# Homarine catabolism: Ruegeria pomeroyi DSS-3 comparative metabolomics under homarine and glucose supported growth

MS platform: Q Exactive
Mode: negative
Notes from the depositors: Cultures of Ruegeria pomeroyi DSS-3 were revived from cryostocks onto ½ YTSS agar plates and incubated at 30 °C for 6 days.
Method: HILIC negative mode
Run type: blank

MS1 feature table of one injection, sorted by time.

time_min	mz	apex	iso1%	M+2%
14.33	84.0078	1.3e5	-	-
14.35	93.0334	2.1e5	-	-
14.35	117.0181	1.8e5	-	-
14.37	143.1067	1.2e5	-	-
14.37	177.0773	1.1e5	-	-
14.38	154.9646	3.1e5	-	-
14.38	156.9714	1.2e5	-	-
14.38	210.0590	1.1e5	-	-
14.40	93.0081	9.0e4	-	-
14.42	176.9326	1.4e5	-	-
14.42	175.9361	1.2e5	-	-
14.43	98.9478	1.7e5	-	-
14.43	66.0085	1.1e5	-	-
14.43	528.9503	7.7e4	-	-
14.43	67.0289	7.3e4	-	-
14.43	492.8793	7.1e4	-	-
14.43	63.9994	7.0e4	-	-
14.43	232.8742	5.3e4	-	-
14.43	139.0502	5.0e4	-	-
14.43	110.0428	4.8e4	-	-
14.43	123.9010	4.8e4	-	-
14.45	149.0082	8.4e4	-	-
14.45	133.0132	8.2e4	-	-
14.45	191.0191	5.9e4	-	-
14.45	271.9248	4.8e4	-	-
14.45	115.0025	3.8e4	-	-
14.47	336.8589	1.2e5	-	-
14.47	129.0546	4.8e4	-	-
14.47	254.8564	3.6e4	-	-
14.48	238.8911	1.0e5	-	-
14.48	237.1242	8.9e4	-	-
14.48	78.9656	5.5e4	-	-
14.48	203.0559	4.6e4	-	-
14.48	238.8787	4.1e4	-	-
14.50	157.0112	3.8e4	-	-
14.52	260.8733	7.0e4	-	-
14.52	185.0825	4.2e4	-	-
14.52	95.9749	3.9e4	-	-
14.53	158.9336	1.3e5	-	-
14.55	84.0191	5.3e4	-	-
14.55	101.0344	4.4e4	-	-
14.58	61.1154	1.1e5	-	-
14.60	235.9533	5.4e4	-	-
14.63	89.0132	3.3e4	-	-
14.65	174.9078	3.8e4	-	-
14.68	202.0727	5.9e4	-	-
14.68	165.0772	4.8e4	-	-
14.68	184.0620	4.3e4	-	-
14.68	183.0669	4.3e4	-	-
14.68	200.0935	3.8e4	-	-
14.68	314.8889	3.2e4	-	-
14.68	116.9584	3.2e4	-	-
14.69	189.0398	1.4e5	-	-
14.69	155.9460	5.3e4	-	-
14.69	94.0286	4.4e4	-	-
14.69	274.8966	3.5e4	-	-
14.69	164.0820	3.2e4	-	-
14.71	66.0085	1.6e5	-	-
14.71	121.0396	9.0e4	-	-
14.71	198.0780	6.5e4	-	-
14.71	67.0289	6.2e4	-	-
14.71	135.0553	5.7e4	-	-
14.71	108.0385	5.7e4	-	-
14.71	216.0886	5.7e4	-	-
14.71	190.0727	5.5e4	-	-
14.71	108.0555	4.9e4	-	-
14.71	69.0081	4.9e4	-	-
14.71	84.0191	4.9e4	-	-
14.71	116.0242	4.3e4	-	-
14.71	150.0299	4.3e4	-	-
14.71	138.0298	4.0e4	-	-
14.71	210.0781	3.9e4	-	-
14.71	166.0613	3.9e4	-	-
14.71	185.0823	3.5e4	-	-
14.71	201.0774	3.3e4	-	-
14.73	90.0085	8.0e4	-	-
14.73	119.0239	5.2e4	-	-
14.73	236.9116	3.9e4	-	-
14.73	119.0603	3.2e4	-	-
14.74	84.9894	5.1e4	-	-
14.74	100.0028	4.0e4	-	-
14.76	166.0535	1.5e5	-	-
14.76	232.9243	1.1e5	-	-
14.76	141.0005	7.2e4	-	-
14.76	135.0665	3.5e4	-	-
14.76	174.0665	3.4e4	-	-
14.76	239.1399	3.2e4	-	-
14.78	173.9566	1.6e5	-	-
14.78	174.9539	9.3e4	-	-
14.78	314.8889	3.6e4	-	-
14.80	143.0704	3.4e4	-	-
14.80	110.0236	3.1e4	-	-
14.81	226.8375	3.9e4	-	-
14.83	224.9059	5.8e4	-	-
14.83	264.8989	4.3e4	-	-
14.83	61.0096	3.3e4	-	-
14.84	61.0166	1.1e5	-	-
14.84	192.9098	5.2e4	-	-
14.86	258.8818	4.0e4	-	-
14.86	208.9340	3.8e4	-	-
